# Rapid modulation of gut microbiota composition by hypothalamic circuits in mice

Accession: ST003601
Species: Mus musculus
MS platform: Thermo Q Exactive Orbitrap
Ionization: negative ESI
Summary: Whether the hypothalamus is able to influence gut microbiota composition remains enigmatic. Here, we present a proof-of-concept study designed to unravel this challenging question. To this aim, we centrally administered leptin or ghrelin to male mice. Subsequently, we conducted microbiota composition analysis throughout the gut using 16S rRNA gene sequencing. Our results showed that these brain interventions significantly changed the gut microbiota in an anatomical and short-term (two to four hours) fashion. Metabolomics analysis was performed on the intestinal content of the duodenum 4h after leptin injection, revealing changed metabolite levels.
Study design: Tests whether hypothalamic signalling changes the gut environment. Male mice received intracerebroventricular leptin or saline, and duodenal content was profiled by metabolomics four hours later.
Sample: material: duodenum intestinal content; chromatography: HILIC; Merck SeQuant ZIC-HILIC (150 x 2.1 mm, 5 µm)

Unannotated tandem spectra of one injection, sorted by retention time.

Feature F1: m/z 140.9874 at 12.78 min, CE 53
 Peak m/z rel. int.
===================
   57.893       166
   91.991       999
  118.232       202

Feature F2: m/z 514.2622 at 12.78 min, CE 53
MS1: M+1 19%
 Peak m/z rel. int.
===================
   64.988       415
   79.958       999
   91.989       707
   91.993       912
  112.916       570
  154.064       571
  229.931       631
  315.909       651
  457.020       681

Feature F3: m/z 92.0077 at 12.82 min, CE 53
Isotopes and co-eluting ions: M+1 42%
 Peak m/z rel. int.
===================
   56.326       809
   60.191       962
   61.240       931
   73.708       999

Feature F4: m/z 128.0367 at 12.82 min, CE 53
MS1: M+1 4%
 Peak m/z rel. int.
===================
   60.089        79
   77.990       102
   91.990       121
  128.037       999

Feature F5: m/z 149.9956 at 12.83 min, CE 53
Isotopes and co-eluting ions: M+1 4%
 Peak m/z rel. int.
===================
   59.107       572
   60.764       621
   63.388       552
   63.680       584
   63.850       657
   65.287       570
   90.143       667
   91.992       999
  115.595       790
  149.996       890

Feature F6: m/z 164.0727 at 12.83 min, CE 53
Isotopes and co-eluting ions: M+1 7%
 Peak m/z rel. int.
===================
   88.606       999
   91.993       901
  103.590       947
  108.040       808
  138.868       757
  145.635       841

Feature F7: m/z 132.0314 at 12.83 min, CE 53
 Peak m/z rel. int.
===================
   51.926       633
   80.176       719
   88.041       999
   93.406       784
  125.018       716

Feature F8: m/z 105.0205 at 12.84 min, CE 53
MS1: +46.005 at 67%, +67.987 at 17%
 Peak m/z rel. int.
===================
   59.014       999
   62.194       222
   90.829       236
   91.993       554
   92.308       224
  105.021       302

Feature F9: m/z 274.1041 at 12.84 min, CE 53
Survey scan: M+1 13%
 Peak m/z rel. int.
===================
   72.914       476
   78.959       661
   91.989       999
   91.994       505
  130.843       443

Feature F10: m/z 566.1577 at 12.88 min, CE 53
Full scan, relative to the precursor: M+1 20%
 Peak m/z rel. int.
===================
   61.988       999
   91.991        36
  222.162        24
  396.137        23
  489.501        27
  566.159        44

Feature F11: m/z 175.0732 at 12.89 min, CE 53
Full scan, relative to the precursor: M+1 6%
 Peak m/z rel. int.
===================
   88.114       486
   91.990       943
  113.073       781
  145.064       999

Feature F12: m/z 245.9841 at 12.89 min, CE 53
 Peak m/z rel. int.
===================
   61.988       999
   91.120        67
   91.992       171
  224.234        76

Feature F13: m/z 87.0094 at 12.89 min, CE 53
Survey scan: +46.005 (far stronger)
 Peak m/z rel. int.
===================
   50.017       665
   67.351       762
   82.875       760
   87.009       999

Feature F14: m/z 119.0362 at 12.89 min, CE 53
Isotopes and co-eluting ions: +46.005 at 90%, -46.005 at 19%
 Peak m/z rel. int.
===================
   54.008       451
   58.872       589
   59.014       999
   60.831       496
   98.913       661

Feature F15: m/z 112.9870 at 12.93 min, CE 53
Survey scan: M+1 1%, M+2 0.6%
 Peak m/z rel. int.
===================
   68.996       999
  112.987        34

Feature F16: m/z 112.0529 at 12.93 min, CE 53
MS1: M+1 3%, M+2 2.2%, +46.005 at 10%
 Peak m/z rel. int.
===================
   87.906        30
   89.062        32
   91.990        43
  112.053       999

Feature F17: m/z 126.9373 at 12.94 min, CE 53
 Peak m/z rel. int.
===================
   66.183       181
   82.947       999
   91.992       198
   93.793       217
  103.378       193

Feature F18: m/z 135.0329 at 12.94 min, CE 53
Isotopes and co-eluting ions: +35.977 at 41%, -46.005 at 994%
 Peak m/z rel. int.
===================
   65.015       505
   89.025       475
   91.991       510
   92.026       999
  135.032       940

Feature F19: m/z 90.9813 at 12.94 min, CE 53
 Peak m/z rel. int.
===================
   51.193       896
   58.521       799
   76.843       999

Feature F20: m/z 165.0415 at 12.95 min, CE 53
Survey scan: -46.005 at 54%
 Peak m/z rel. int.
===================
   60.109       305
   66.348       309
   75.009       390
   91.992       999
   95.249       338
  142.725       386

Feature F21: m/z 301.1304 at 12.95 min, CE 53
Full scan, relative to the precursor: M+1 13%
 Peak m/z rel. int.
===================
   51.197       370
   53.461       498
   59.467       472
   61.540       406
   67.458       390
   81.046       632
   91.990       999
  104.446       460
  160.537       475
  301.131       570

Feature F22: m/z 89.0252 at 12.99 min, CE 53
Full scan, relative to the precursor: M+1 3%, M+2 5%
 Peak m/z rel. int.
===================
   50.806        18
   56.336        16
   57.153        18
   57.201        18
   57.619        18
   68.018        17
   68.330        19
   85.060        21
   89.025       999

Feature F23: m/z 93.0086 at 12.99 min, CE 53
 Peak m/z rel. int.
===================
   55.392       543
   56.127       495
   65.015       999
   70.657       530
   75.282       548
   80.769       573
   86.727       613

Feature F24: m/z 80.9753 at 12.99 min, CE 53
 Peak m/z rel. int.
===================
   50.380       832
   51.339       892
   51.685       999
   53.090       697
   56.082       822

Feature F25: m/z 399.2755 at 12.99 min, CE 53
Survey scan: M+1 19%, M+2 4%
 Peak m/z rel. int.
===================
   68.040       962
   70.084       862
  226.171       943
  324.087       937
  382.921       999

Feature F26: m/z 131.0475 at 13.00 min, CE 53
 Peak m/z rel. int.
===================
   83.581       952
  110.149       919
  112.256       952
  120.747       999
  122.593       898

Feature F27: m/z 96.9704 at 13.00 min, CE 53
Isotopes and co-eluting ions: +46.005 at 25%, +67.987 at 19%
 Peak m/z rel. int.
===================
   78.959       999
   79.958        37
   96.971        80

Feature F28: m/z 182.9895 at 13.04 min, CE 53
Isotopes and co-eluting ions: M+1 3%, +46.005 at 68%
 Peak m/z rel. int.
===================
   68.996       999
  112.987       227

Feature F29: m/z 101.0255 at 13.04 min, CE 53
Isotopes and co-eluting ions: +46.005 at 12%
 Peak m/z rel. int.
===================
   60.258       873
   68.256       793
   69.740       915
   74.528       876
   76.155       919
   80.371       999
   98.239       969

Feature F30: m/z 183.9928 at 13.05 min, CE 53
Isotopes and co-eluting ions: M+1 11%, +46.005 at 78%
 Peak m/z rel. int.
===================
   68.996       999
   69.999       395
  103.985       127
  112.987       139
  113.990       306
  123.923       138

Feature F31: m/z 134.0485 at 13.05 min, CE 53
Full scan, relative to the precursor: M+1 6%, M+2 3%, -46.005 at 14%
 Peak m/z rel. int.
===================
   61.896       156
   91.991       451
  107.038       393
  116.008       390
  134.049       999

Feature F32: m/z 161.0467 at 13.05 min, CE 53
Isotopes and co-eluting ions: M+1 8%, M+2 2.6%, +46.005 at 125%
 Peak m/z rel. int.
===================
   51.650       829
   79.565       935
  138.747       999

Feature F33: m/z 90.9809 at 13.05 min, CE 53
 Peak m/z rel. int.
===================
   50.138       826
   55.500       999
   56.397       805
   57.082       871
   61.278       921
   83.189       951

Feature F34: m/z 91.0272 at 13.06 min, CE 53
 Peak m/z rel. int.
===================
   50.517       943
   59.725       867
   78.916       999

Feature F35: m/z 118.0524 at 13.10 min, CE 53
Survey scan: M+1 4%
 Peak m/z rel. int.
===================
   50.975       121
   72.009       346
   74.025       999
  118.053       229

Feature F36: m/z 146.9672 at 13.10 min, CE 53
 Peak m/z rel. int.
===================
   61.988       999
   64.578        21
   75.010        23
   75.698        24
   91.990        32
  101.361        25
  107.374        29
  142.464        26

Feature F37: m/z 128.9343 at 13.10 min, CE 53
 Peak m/z rel. int.
===================
   64.933       200
   69.319       193
   73.510       215
   80.460       217
   84.944       999
   91.993       536
   96.202       232

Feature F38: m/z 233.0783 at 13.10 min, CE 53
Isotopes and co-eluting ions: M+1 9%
 Peak m/z rel. int.
===================
   52.947       653
   69.976       634
   78.960       999
  109.940       694
  203.259       780

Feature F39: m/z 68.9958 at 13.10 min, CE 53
 Peak m/z rel. int.
===================
   50.488       779
   53.797       940
   56.498       943
   63.588       999

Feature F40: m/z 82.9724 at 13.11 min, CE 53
 Peak m/z rel. int.
===================
   62.042       698
   66.959       999
   74.955       604

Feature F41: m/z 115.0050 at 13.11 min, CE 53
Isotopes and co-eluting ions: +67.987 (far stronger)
 Peak m/z rel. int.
===================
   61.854       698
   63.602       817
   83.025       725
   91.991       999
  112.646       723

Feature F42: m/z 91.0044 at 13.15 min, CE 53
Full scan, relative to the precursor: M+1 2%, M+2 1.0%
 Peak m/z rel. int.
===================
   50.825       699
   60.793       676
   64.931       999
   66.690       810
   73.755       769
   76.893       945

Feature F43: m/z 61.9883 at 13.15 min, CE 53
 Peak m/z rel. int.
===================
   61.988       999

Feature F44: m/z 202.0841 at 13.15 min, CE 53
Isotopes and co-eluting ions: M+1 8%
 Peak m/z rel. int.
===================
   74.025       999
   79.999       809
   91.036       711
  100.133       795

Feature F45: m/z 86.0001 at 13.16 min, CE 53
 Peak m/z rel. int.
===================
   52.297       242
   56.137       222
   86.000       999

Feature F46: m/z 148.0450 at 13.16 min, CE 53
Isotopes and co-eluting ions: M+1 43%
 Peak m/z rel. int.
===================
   50.961       742
   54.883       710
   55.872       685
   56.235       929
   59.639       761
   69.606       817
   72.260       993
   77.635       832
   84.384       999

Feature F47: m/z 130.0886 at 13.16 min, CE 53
 Peak m/z rel. int.
===================
   61.988       999
   85.055       150
   88.041       192
   91.992       550
  130.089       308

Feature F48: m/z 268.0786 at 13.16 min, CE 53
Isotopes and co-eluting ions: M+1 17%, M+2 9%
 Peak m/z rel. int.
===================
   61.988       999
   91.988       221
   91.993       379
  131.049       244
  156.880       225
  196.130       216
  211.030       212

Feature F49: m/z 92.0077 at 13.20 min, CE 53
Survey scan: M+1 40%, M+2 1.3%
 Peak m/z rel. int.
===================
   64.278       948
   66.969       932
   73.360       999

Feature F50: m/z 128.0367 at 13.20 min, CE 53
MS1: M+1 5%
 Peak m/z rel. int.
===================
   75.192        55
   76.693        54
   91.992        84
   96.921        56
  128.037       999

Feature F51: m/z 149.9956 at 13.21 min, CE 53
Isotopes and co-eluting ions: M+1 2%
 Peak m/z rel. int.
===================
   72.089       538
   78.004       574
   91.989       999
   91.994       755
  138.966       504
  149.996       615

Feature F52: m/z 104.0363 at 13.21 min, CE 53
 Peak m/z rel. int.
===================
   59.020       181
   72.010       734
   74.025       999
  104.037       423

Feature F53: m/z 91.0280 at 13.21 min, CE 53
 Peak m/z rel. int.
===================
   51.935       783
   64.887       902
   77.015       999

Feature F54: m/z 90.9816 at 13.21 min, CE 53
 Peak m/z rel. int.
===================
   50.921       751
   52.361       667
   53.896       778
   57.501       831
   74.709       833
   78.266       999
   81.326       907

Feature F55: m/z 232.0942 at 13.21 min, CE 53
 Peak m/z rel. int.
===================
   55.934       152
   78.982       198
   91.994       201
   99.927       999
  115.922       370

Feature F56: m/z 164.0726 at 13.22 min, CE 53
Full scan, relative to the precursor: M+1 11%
 Peak m/z rel. int.
===================
   51.603       608
   53.437       475
   65.217       489
   80.043       503
   91.990       999
  154.108       579

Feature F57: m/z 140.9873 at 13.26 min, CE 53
 Peak m/z rel. int.
===================
   57.535       645
   58.255       703
   68.443       699
   70.409       665
   74.772       672
   75.165       681
   79.875       647
   95.940       803
  106.537       999
  132.001       770

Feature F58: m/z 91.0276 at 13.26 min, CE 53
 Peak m/z rel. int.
===================
   53.909       852
   56.017       999
   57.044       864
   71.085       836
   71.975       839
   72.077       885
   75.877       814
   84.965       877
   87.013       978
   88.020       899

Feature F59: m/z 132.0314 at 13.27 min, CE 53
 Peak m/z rel. int.
===================
   50.950       482
   88.041       999
   91.989       910
   91.994       720

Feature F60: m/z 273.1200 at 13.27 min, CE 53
 Peak m/z rel. int.
===================
   68.996       923
   86.993       376
   91.992       999
  103.133       417
  110.997       411
  243.013       387

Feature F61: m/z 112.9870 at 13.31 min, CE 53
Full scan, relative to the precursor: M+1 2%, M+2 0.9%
 Peak m/z rel. int.
===================
   68.996       999
  112.988        35

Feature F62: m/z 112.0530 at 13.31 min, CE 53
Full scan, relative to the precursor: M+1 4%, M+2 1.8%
 Peak m/z rel. int.
===================
   56.131        21
   67.444        26
   91.991        70
  112.053       999

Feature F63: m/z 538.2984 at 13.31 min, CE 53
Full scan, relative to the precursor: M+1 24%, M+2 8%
 Peak m/z rel. int.
===================
   80.039       270
   81.046       420
   91.992       414
   93.047       594
  110.074       834
  113.986       246
  142.076       231
  144.138       235
  154.064       560
  538.300       999

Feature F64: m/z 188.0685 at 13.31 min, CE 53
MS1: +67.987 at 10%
 Peak m/z rel. int.
===================
   56.333       630
   69.654       645
   74.025       999
   80.442       730
  130.472       787

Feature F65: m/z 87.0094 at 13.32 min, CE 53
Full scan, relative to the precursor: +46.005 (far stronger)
 Peak m/z rel. int.
===================
   62.821       828
   66.675       700
   70.592       701
   73.530       701
   84.022       751
   84.859       726
   87.010       999

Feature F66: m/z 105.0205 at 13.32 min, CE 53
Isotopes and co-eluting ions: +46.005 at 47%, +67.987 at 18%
 Peak m/z rel. int.
===================
   57.166       128
   58.263       134
   58.428       135
   58.753       131
   59.014       999
   59.297       131
   71.434       133
   86.912       173
   91.993       156

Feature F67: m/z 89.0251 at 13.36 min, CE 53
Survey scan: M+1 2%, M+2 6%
 Peak m/z rel. int.
===================
   58.401        17
   58.710        19
   65.291        21
   66.748        17
   71.014        31
   87.010        29
   89.025       999

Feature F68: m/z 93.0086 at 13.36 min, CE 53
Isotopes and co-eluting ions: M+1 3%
 Peak m/z rel. int.
===================
   65.015       972
   65.998       678
   93.011       999

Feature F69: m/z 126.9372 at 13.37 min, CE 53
 Peak m/z rel. int.
===================
   57.501       126
   79.493       151
   82.227       134
   82.947       999
   91.989       253
  105.217       135
  115.665       146

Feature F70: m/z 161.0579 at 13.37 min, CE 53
 Peak m/z rel. int.
===================
   59.014       397
   71.014       444
   73.030       811
   74.025       562
   99.869       389
  101.026       416
  131.048       999

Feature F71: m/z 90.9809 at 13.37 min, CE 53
 Peak m/z rel. int.
===================
   50.743       906
   52.921       979
   65.455       848
   72.494       999

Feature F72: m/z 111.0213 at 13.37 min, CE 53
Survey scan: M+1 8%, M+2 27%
 Peak m/z rel. int.
===================
   53.887       308
   62.830       314
   73.313       321
   73.687       320
   74.464       307
   76.458       338
   78.959       999
   90.476       344
  111.022       498

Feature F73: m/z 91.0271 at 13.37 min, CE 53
 Peak m/z rel. int.
===================
   69.495       999
   77.543       881
   79.716       918

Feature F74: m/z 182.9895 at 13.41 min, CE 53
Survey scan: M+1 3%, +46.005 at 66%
 Peak m/z rel. int.
===================
   68.996       999
  112.987       213

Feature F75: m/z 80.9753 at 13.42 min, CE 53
 Peak m/z rel. int.
===================
   50.520       999
   52.375       871
   57.860       912
   58.200       969

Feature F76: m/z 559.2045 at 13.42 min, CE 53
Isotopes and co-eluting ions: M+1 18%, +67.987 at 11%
 Peak m/z rel. int.
===================
   78.959       999
   91.991        48
  168.044       100
  242.081        74
  271.985        20
  302.102        44
  454.415        22
  463.165        23

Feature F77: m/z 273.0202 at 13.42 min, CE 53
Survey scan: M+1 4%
 Peak m/z rel. int.
===================
   61.977       106
   68.996       999
   89.025       279
   90.031       121
   91.990       357
  173.981       138
  262.191       136

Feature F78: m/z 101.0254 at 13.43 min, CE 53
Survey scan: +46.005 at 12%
 Peak m/z rel. int.
===================
   53.087       238
   69.548       255
   73.626       276
   75.845       264
   77.196       238
   81.301       244
   91.991       999

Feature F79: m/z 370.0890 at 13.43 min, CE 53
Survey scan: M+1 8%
 Peak m/z rel. int.
===================
   91.992       999
  100.851       272
  172.208       312
  350.378       298

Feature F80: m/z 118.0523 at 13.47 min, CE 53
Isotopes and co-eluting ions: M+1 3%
 Peak m/z rel. int.
===================
   72.009       514
   74.025       999
   74.029       128
  118.053       381

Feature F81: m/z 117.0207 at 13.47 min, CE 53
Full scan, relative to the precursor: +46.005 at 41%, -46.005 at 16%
 Peak m/z rel. int.
===================
   51.776       132
   59.445       159
   73.030       999
   78.729       145
   91.991       180
   98.365       155
  115.476       159
  117.021       281

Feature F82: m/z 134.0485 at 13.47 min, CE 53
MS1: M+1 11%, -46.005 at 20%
 Peak m/z rel. int.
===================
   72.017       159
   91.990       737
  107.038       312
  134.049       999

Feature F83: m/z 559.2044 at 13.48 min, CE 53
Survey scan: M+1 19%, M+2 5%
 Peak m/z rel. int.
===================
   78.959       999
   91.991        91
   93.083        57
  168.044        57
  170.090        56
  242.081        43
  291.819        52

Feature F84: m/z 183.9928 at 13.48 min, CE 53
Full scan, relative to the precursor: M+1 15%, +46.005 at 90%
 Peak m/z rel. int.
===================
   68.996       999
   69.999       370
   91.993       223
  126.833       141

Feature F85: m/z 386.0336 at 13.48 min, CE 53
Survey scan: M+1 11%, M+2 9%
 Peak m/z rel. int.
===================
   67.509       503
   91.994       999
   97.782       600
  230.128       602
  337.565       664

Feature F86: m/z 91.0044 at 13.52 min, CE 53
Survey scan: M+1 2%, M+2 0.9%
 Peak m/z rel. int.
===================
   53.485       762
   53.487       847
   62.757       830
   80.186       969
   84.319       999

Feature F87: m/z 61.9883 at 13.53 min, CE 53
 Peak m/z rel. int.
===================
   61.988       999

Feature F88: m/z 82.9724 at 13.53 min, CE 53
 Peak m/z rel. int.
===================
   51.233       783
   53.539       924
   58.580       931
   59.421       916
   79.248       999

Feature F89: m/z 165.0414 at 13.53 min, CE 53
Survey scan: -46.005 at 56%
 Peak m/z rel. int.
===================
   51.194       548
   64.163       493
   66.009       531
   90.506       575
   91.990       999
   98.761       546
  108.592       713
  139.758       692
  143.999       692

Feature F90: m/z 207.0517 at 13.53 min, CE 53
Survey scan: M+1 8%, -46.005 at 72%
 Peak m/z rel. int.
===================
   57.738       275
   91.988       749
   91.994       999
  109.433       348
  169.610       319

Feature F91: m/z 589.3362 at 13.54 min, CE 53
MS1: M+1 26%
 Peak m/z rel. int.
===================
  115.860       358
  279.778       430
  306.951       536
  537.669       459
  589.338       999

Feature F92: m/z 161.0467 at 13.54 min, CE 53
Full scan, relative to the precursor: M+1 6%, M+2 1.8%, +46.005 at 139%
 Peak m/z rel. int.
===================
   52.992       661
   65.023       592
   91.990       977
  149.042       999

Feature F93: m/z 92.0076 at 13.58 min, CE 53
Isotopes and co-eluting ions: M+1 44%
 Peak m/z rel. int.
===================
   51.009       999
   51.536       954
   72.649       944

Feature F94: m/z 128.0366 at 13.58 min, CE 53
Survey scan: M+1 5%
 Peak m/z rel. int.
===================
   51.400        95
   68.513        93
   71.204       126
   91.989       173
   96.378        98
  103.786       124
  128.037       999

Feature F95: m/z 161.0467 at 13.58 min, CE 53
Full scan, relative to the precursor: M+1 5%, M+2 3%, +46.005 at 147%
 Peak m/z rel. int.
===================
   55.062       411
   59.014       445
   64.915       378
   71.014       454
   73.030       999
   74.025       719
   83.025       692
  131.048       956

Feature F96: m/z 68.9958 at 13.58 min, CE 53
 Peak m/z rel. int.
===================
   50.337       692
   50.350       759
   62.149       760
   64.107       848
   66.074       999

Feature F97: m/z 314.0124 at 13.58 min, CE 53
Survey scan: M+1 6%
 Peak m/z rel. int.
===================
   91.989       526
   91.994       506
  113.037       999
  314.013       511

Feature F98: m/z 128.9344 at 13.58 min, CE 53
 Peak m/z rel. int.
===================
   67.248       373
   71.788       363
   77.115       304
   83.311       352
   84.944       999
   91.992       374

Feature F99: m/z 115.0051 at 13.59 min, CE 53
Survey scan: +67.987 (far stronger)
 Peak m/z rel. int.
===================
   73.826       946
   87.338       899
  100.812       859
  103.843       999

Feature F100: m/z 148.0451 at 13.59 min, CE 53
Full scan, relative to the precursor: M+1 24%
 Peak m/z rel. int.
===================
   54.204       233
   91.993       999
  101.843       321
